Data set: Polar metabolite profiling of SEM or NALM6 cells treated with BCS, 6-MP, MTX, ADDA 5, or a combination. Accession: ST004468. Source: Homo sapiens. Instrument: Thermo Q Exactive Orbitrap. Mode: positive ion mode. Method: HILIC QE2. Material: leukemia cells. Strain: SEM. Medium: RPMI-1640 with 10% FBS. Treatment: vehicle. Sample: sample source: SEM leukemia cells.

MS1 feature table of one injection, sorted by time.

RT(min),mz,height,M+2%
11.08,366.103,5.6e5,-
11.08,437.091,4.0e5,-
11.08,253.045,2.6e5,-
11.08,286.055,2.6e5,-
11.08,328.077,2.1e5,-
11.08,364.087,2.0e5,-
11.08,746.097,1.7e5,-
11.08,753.970,1.6e5,-
11.08,551.952,1.6e5,-
11.08,450.136,1.4e5,-
11.08,411.124,1.4e5,-
11.08,258.080,1.2e5,-
11.08,175.071,1.2e5,-
11.08,123.100,1.1e5,-
11.08,137.034,9.7e4,-
11.08,404.081,9.2e4,-
11.11,584.088,1.2e6,-
11.11,334.077,7.9e5,-
11.11,180.050,4.1e5,-
11.11,461.103,3.9e5,-
11.11,336.103,3.8e5,-
11.11,239.139,3.5e5,-
11.11,424.108,3.2e5,-
11.11,275.039,2.9e5,-
11.11,184.067,2.7e5,-
11.11,315.082,2.0e5,-
11.11,896.063,2.0e5,-
11.11,546.999,1.8e5,-
11.11,302.050,1.7e5,-
11.11,305.061,1.6e5,-
11.11,194.085,1.6e5,-
11.11,494.126,1.4e5,-
11.11,312.092,1.2e5,-
11.11,272.076,1.1e5,-
11.11,139.018,1.1e5,-
11.11,106.050,9.6e4,-
11.13,479.114,3.6e5,-
11.13,589.009,2.9e5,-
11.13,370.097,2.5e5,-
11.13,252.071,2.5e5,-
